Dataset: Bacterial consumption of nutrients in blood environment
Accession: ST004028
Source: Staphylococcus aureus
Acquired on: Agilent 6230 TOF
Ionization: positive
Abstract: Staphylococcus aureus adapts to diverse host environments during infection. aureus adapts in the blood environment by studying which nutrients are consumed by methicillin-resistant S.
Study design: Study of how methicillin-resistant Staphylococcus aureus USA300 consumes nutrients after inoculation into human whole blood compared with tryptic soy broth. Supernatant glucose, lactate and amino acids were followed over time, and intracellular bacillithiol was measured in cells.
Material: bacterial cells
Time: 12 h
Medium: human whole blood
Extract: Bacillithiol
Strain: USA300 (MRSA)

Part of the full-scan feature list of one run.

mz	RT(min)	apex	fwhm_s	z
87.055	4.24	3.3e4	112	-
808.583	4.24	3.0e4	75	1
741.068	4.24	7.8e3	45	-
239.228	4.26	4.5e4	59	-
620.407	4.26	2.1e4	9	1
369.259	4.26	1.3e4	18	-
229.144	4.26	1.1e4	88	-
542.221	4.27	8.5e3	44	-
794.323	4.27	7.8e3	174	-
464.356	4.29	1.1e4	37	-
371.277	4.29	9.6e3	68	-
108.042	4.31	1.5e4	84	-
151.091	4.32	3.6e4	22	-
490.999	4.32	1.6e4	65	-
540.214	4.32	1.3e4	109	-
191.059	4.32	1.0e4	14	-
454.352	4.36	1.1e4	6	-
766.559	4.36	1.0e4	60	-
298.102	4.37	3.9e4	14	1
133.094	4.37	2.7e4	6	-
181.107	4.37	2.0e4	101	-
820.531	4.37	1.3e4	26	1
372.309	4.37	1.1e4	85	-
341.263	4.37	1.1e4	73	-
296.150	4.37	8.2e3	16	-
483.407	4.39	8.5e3	182	-
147.095	4.41	2.7e4	44	-
408.333	4.41	1.1e4	11	-
789.370	4.41	9.3e3	184	-
470.374	4.41	7.9e3	13	-
217.107	4.42	3.8e4	140	-
283.058	4.42	2.1e4	8	-
148.130	4.42	1.4e4	18	-
267.083	4.44	3.3e4	8	-
245.099	4.44	1.4e4	10	-
308.107	4.44	1.2e4	8	-
575.487	4.44	1.2e4	63	-
804.553	4.46	2.3e4	31	1
624.366	4.47	9.9e3	11	-
756.554	4.47	8.5e3	26	-
319.236	4.47	8.3e3	39	-
116.122	4.49	3.2e4	77	-
358.985	4.49	2.0e4	183	-
92.071	4.49	1.4e4	110	-
271.101	4.49	1.3e4	15	-
190.056	4.49	1.1e4	7	-
450.344	4.49	1.1e4	18	-
295.208	4.49	1.0e4	69	-
282.132	4.49	8.2e3	10	-
369.264	4.51	1.2e4	14	-
140.030	4.51	9.9e3	45	-
142.949	4.51	7.8e3	78	-
282.128	4.52	1.0e4	6	-
525.290	4.52	9.4e3	14	-
141.136	4.52	7.9e3	72	-
168.115	4.54	1.8e4	22	-
360.982	4.54	1.3e4	184	-
131.962	4.54	1.0e4	155	-
822.543	4.54	9.7e3	27	-
430.321	4.54	8.5e3	53	-
572.155	4.54	8.2e3	11	-
65.019	4.56	4.6e4	83	-
111.065	4.56	3.0e4	89	-
393.253	4.56	2.7e4	10	-
186.060	4.56	2.7e4	77	-
125.067	4.56	9.9e3	48	-
475.105	4.56	8.4e3	184	-
540.445	4.56	8.4e3	143	-
526.435	4.57	2.8e4	172	1
393.024	4.57	1.2e4	62	-
425.218	4.57	8.0e3	32	-
470.366	4.57	8.0e3	13	-
453.349	4.59	4.8e4	10	1
155.053	4.59	3.0e4	99	-
394.253	4.59	1.6e4	163	-
657.322	4.59	1.4e4	27	1
413.308	4.59	1.1e4	6	-
491.307	4.59	1.1e4	11	-
722.504	4.59	8.8e3	135	-
415.297	4.59	8.6e3	40	-
81.988	4.61	3.7e4	99	-
796.530	4.61	3.2e4	22	1
514.140	4.61	2.0e4	54	-
422.307	4.61	1.8e4	82	1
464.348	4.61	1.3e4	74	-
371.275	4.61	1.1e4	44	-
210.118	4.61	1.1e4	17	-
418.048	4.61	1.0e4	185	-
314.235	4.61	1.0e4	31	-
794.596	4.61	9.6e3	55	-
82.034	4.64	4.2e4	84	-
146.981	4.64	3.0e4	89	-
416.050	4.64	1.5e4	185	-
250.180	4.64	1.2e4	81	-
141.090	4.64	1.1e4	52	-
473.107	4.66	4.5e4	190	1
485.270	4.66	1.4e4	56	-
397.227	4.66	1.0e4	111	-
228.268	4.66	9.2e3	25	-
456.075	4.66	8.2e3	62	-
212.147	4.67	1.3e4	45	-
369.270	4.67	9.7e3	22	-
458.376	4.67	9.2e3	6	-
295.210	4.67	9.2e3	37	-
388.264	4.67	8.9e3	89	-
578.391	4.67	8.8e3	469	-
483.278	4.67	8.6e3	34	-
417.045	4.69	4.4e4	184	-
930.550	4.69	1.0e4	14	-
530.136	4.69	9.5e3	17	-
732.555	4.69	8.1e3	22	-
123.015	4.69	7.9e3	61	-
419.041	4.71	8.1e3	162	-
178.127	4.72	3.2e4	76	-
726.410	4.72	1.7e4	13	1
310.207	4.72	1.4e4	126	-
318.235	4.72	8.2e3	14	-
88.022	4.74	3.6e4	16	-
771.170	4.74	1.6e4	5	-
1074.470	4.74	1.2e4	13	1
768.578	4.74	1.2e4	62	-
736.223	4.74	8.8e3	6	-
662.221	4.76	4.8e4	9	1
657.206	4.76	4.1e4	9	1
676.235	4.76	3.8e4	10	1
674.219	4.76	3.7e4	8	1
489.214	4.76	3.5e4	185	-
136.062	4.76	3.2e4	10	-
355.286	4.76	3.0e4	113	-
747.273	4.76	2.6e4	10	1
881.279	4.76	2.0e4	181	1
820.267	4.76	1.8e4	11	1
1024.351	4.76	1.5e4	11	1
674.137	4.76	1.4e4	11	-
953.509	4.76	1.3e4	10	1
968.290	4.76	1.3e4	11	1
749.286	4.76	1.3e4	5	-
964.300	4.76	1.2e4	14	1
238.042	4.76	1.1e4	12	-
797.254	4.76	1.0e4	9	1
690.114	4.76	9.0e3	8	-
735.262	4.76	8.5e3	5	-
311.147	4.76	8.4e3	8	-
517.368	4.76	7.9e3	31	-
803.242	4.77	1.5e4	13	1
700.141	4.77	1.2e4	10	-
310.141	4.79	1.4e4	12	-
538.397	4.81	4.0e4	62	-
341.266	4.81	1.1e4	15	-
824.304	4.81	8.7e3	17	-
136.115	4.82	1.1e4	16	-
561.235	4.84	1.4e4	162	-
441.142	4.84	9.9e3	6	-
539.392	4.86	1.5e4	36	-
413.311	4.86	1.2e4	13	-
490.227	4.86	9.6e3	35	-
407.337	4.86	9.6e3	21	-
559.521	4.87	4.0e4	80	-
440.231	4.87	2.8e4	17	1
295.155	4.87	1.4e4	82	-
587.551	4.87	1.3e4	93	-
605.146	4.87	1.0e4	19	-
771.155	4.87	9.4e3	23	-
478.327	4.89	4.1e4	7	1
507.225	4.89	8.3e3	141	-
270.319	4.89	7.7e3	12	-
215.125	4.91	2.2e4	11	-
132.002	4.91	1.9e4	46	-
211.110	4.91	1.6e4	12	-
173.032	4.91	1.5e4	54	-
356.153	4.91	9.5e3	8	-
325.094	4.92	4.1e4	7	-
232.085	4.92	3.4e4	11	1
406.335	4.92	3.1e4	60	-
341.068	4.92	2.6e4	8	-
197.120	4.92	2.5e4	85	1
90.976	4.92	2.2e4	51	-
210.112	4.92	1.7e4	8	-
560.524	4.92	1.6e4	82	-
624.351	4.92	9.8e3	13	-
204.129	4.92	9.4e3	37	-
80.948	4.92	8.5e3	50	-
431.237	4.92	7.9e3	22	-
305.176	4.94	1.5e4	8	-
110.062	4.94	1.2e4	117	-
458.371	4.94	1.0e4	36	-
688.452	4.94	1.0e4	9	-
103.089	4.94	9.1e3	28	-
135.118	4.94	8.8e3	11	-
565.370	4.94	8.6e3	35	-
564.360	4.94	8.0e3	15	-
368.429	4.96	2.6e4	10	1
287.103	4.96	1.6e4	10	-
420.185	4.96	1.0e4	4	-
568.190	4.96	1.0e4	20	-
288.215	4.96	8.8e3	6	-
428.377	4.97	4.9e4	7	-
823.301	4.97	1.6e4	13	-
108.079	4.97	1.4e4	94	-
435.207	4.97	1.4e4	168	-
452.381	4.97	1.1e4	16	-
169.094	4.97	1.1e4	74	-
229.087	4.97	1.0e4	10	-
293.172	4.97	9.1e3	39	-
148.117	4.97	8.6e3	8	-
458.364	4.97	8.6e3	8	-
474.354	4.97	8.3e3	6	-
1128.493	4.97	8.1e3	447	1
411.052	4.99	1.9e4	12	-
832.585	4.99	1.3e4	40	1
497.264	4.99	1.1e4	64	-
136.119	4.99	1.0e4	12	-
421.241	4.99	9.1e3	101	-
505.189	4.99	8.7e3	117	-
443.231	4.99	7.9e3	7	-
448.346	5.01	4.6e4	7	1
204.034	5.01	2.3e4	12	-
450.358	5.01	1.8e4	5	-
405.114	5.01	1.4e4	84	-
364.071	5.01	1.3e4	30	-
104.106	5.01	1.3e4	100	-
189.064	5.01	1.2e4	21	-
619.172	5.01	1.0e4	9	-
416.309	5.01	9.1e3	26	-
441.238	5.01	8.5e3	10	-
575.473	5.02	1.3e4	34	-
541.252	5.02	9.8e3	23	-
421.244	5.02	9.4e3	20	-
824.557	5.02	9.0e3	17	-
580.323	5.02	8.9e3	84	-
798.541	5.04	1.9e4	26	1
192.160	5.04	1.2e4	14	-
179.100	5.06	3.0e4	8	-
210.116	5.06	1.2e4	15	-
476.332	5.06	1.0e4	9	-
366.145	5.06	9.9e3	8	-
165.100	5.06	9.6e3	11	-
103.085	5.06	8.8e3	18	-
530.136	5.06	8.6e3	27	-
341.260	5.06	8.4e3	6	-
279.154	5.06	8.3e3	9	-
446.091	5.07	2.5e4	8	-
138.087	5.07	2.4e4	14	-
228.247	5.07	1.1e4	11	-
744.342	5.07	1.1e4	272	-
541.241	5.07	9.7e3	8	-
431.246	5.07	8.6e3	4	-
135.115	5.07	8.6e3	7	-
194.048	5.07	8.2e3	13	-
590.421	5.07	7.9e3	27	-
150.128	5.09	2.6e4	135	-
187.146	5.09	1.1e4	26	-
447.145	5.09	9.3e3	4	-
312.366	5.09	9.3e3	7	-
230.251	5.09	8.6e3	7	-
114.070	5.11	1.8e4	6	-
625.374	5.11	8.1e3	10	-
328.289	5.12	3.7e4	15	1
305.194	5.12	2.2e4	5	-
318.176	5.12	1.4e4	8	-
467.127	5.12	1.2e4	18	-
219.044	5.12	9.1e3	8	-
238.095	5.12	8.6e3	5	-
361.222	5.12	8.4e3	6	-
810.601	5.14	4.0e4	15	1
221.098	5.14	3.1e4	15	-
178.011	5.14	2.3e4	10	-
762.592	5.14	2.2e4	11	-
286.276	5.14	1.9e4	9	-
482.098	5.14	1.8e4	9	-
328.147	5.14	1.8e4	6	-
333.035	5.14	1.6e4	8	-
828.535	5.14	1.3e4	11	1
744.583	5.14	1.1e4	13	-
263.144	5.16	4.1e4	10	-
294.207	5.16	3.8e4	15	-
680.490	5.16	3.3e4	12	1
624.375	5.16	2.0e4	8	-
549.085	5.16	1.6e4	9	-
370.173	5.16	9.8e3	5	-
514.210	5.16	8.9e3	9	-
176.083	5.17	3.9e4	5	-
386.175	5.17	2.4e4	6	-
654.212	5.17	2.3e4	9	1
172.002	5.17	2.2e4	5	-
364.120	5.17	2.1e4	5	-
222.104	5.17	1.9e4	6	-
212.135	5.17	1.7e4	6	-
418.374	5.17	1.4e4	11	1
220.040	5.17	1.1e4	6	-
70.029	5.17	1.1e4	7	-
532.236	5.17	1.1e4	12	-
107.049	5.17	9.8e3	55	-
447.154	5.17	8.0e3	4	-
445.143	5.19	3.3e4	9	-
209.107	5.19	2.7e4	11	-
226.147	5.19	2.6e4	14	-
526.249	5.19	1.8e4	9	1
202.218	5.19	1.3e4	11	-
131.050	5.19	8.8e3	10	-
233.116	5.19	8.3e3	9	-
263.090	5.21	1.7e4	7	-
214.256	5.21	1.5e4	9	-
499.122	5.21	8.1e3	5	-
388.251	5.21	8.0e3	9	-
136.070	5.22	4.3e4	6	-
305.199	5.22	3.1e4	10	-
251.075	5.22	1.9e4	6	-
426.224	5.22	1.5e4	6	-
320.241	5.22	1.1e4	7	-
348.267	5.22	9.6e3	8	-
678.124	5.22	8.8e3	8	-
364.227	5.22	7.8e3	11	-
165.057	5.24	3.2e4	10	-
119.017	5.24	1.9e4	6	-
515.268	5.24	1.6e4	4	-
256.303	5.24	8.7e3	5	-
376.300	5.26	3.5e4	6	1
656.141	5.26	2.3e4	9	-
453.222	5.26	8.0e3	10	-
659.142	5.27	4.4e4	6	1
966.221	5.27	2.3e4	4	1
322.112	5.27	2.0e4	5	-
653.133	5.27	1.8e4	4	-
988.203	5.27	1.3e4	4	-
510.225	5.27	8.9e3	4	-
87.094	5.29	4.5e4	45	-
646.507	5.29	4.2e4	4	1
56.050	5.29	3.7e4	6	-
675.545	5.29	3.2e4	4	-
352.060	5.29	2.9e4	11	-
815.699	5.29	2.8e4	4	1
492.267	5.29	2.8e4	6	-
236.121	5.29	2.4e4	4	-
729.591	5.29	2.0e4	4	-
681.123	5.29	1.8e4	7	-
344.096	5.29	1.8e4	4	-
524.379	5.29	1.7e4	8	-
689.559	5.29	1.5e4	4	-
664.463	5.29	1.5e4	7	-
498.248	5.29	1.5e4	5	-
813.665	5.29	1.4e4	4	-
667.169	5.29	1.2e4	4	-
734.567	5.29	1.0e4	11	-
69.068	5.29	8.0e3	7	-
379.219	5.31	4.7e4	4	-
138.091	5.31	4.2e4	6	-
430.248	5.31	2.6e4	69	1
360.087	5.31	2.4e4	4	-
272.199	5.31	2.0e4	7	-
632.494	5.31	1.8e4	4	-
496.114	5.31	1.6e4	4	-
312.215	5.31	1.4e4	5	-
374.043	5.31	1.1e4	10	-
416.302	5.31	1.0e4	16	-
576.389	5.31	1.0e4	4	-
158.095	5.32	4.7e4	4	-
55.054	5.32	4.7e4	7	-
316.216	5.32	4.5e4	5	-
129.067	5.32	4.2e4	5	-
161.099	5.32	3.6e4	4	-
192.027	5.32	3.5e4	4	-
57.060	5.32	2.3e4	6	-
186.115	5.32	1.9e4	6	-
369.250	5.32	1.0e4	7	-
111.066	5.32	9.8e3	4	-
146.981	5.34	4.0e4	5	-
76.039	5.34	3.3e4	6	-
299.177	5.34	2.7e4	4	-
266.151	5.34	1.7e4	4	-
131.963	5.34	1.4e4	4	-
414.338	5.34	1.4e4	7	-
300.197	5.34	8.1e3	4	-
201.142	5.36	3.8e4	5	-
284.211	5.36	3.0e4	5	-
250.229	5.36	2.9e4	4	-
244.161	5.36	2.5e4	5	-
203.081	5.36	1.8e4	3	-
556.281	5.36	1.1e4	196	-
185.111	5.37	5.0e4	4	-
272.027	5.37	3.5e4	4	-
204.039	5.37	3.1e4	4	-
381.214	5.37	3.1e4	4	-
134.020	5.37	2.4e4	10	-
158.152	5.37	1.8e4	10	-
208.178	5.37	1.8e4	5	-
155.153	5.37	1.8e4	4	-
183.100	5.37	1.4e4	6	-
435.207	5.37	1.1e4	325	-
298.030	5.37	9.4e3	4	-
124.084	5.39	2.9e4	6	-
133.140	5.39	2.3e4	4	-
135.092	5.39	1.9e4	4	-
137.106	5.39	1.5e4	6	-
540.320	5.39	1.3e4	7	-
169.087	5.39	1.2e4	88	-
339.176	5.39	1.1e4	5	-
400.133	5.39	9.9e3	7	-
55.029	5.41	2.9e4	7	-
129.104	5.41	2.7e4	4	-
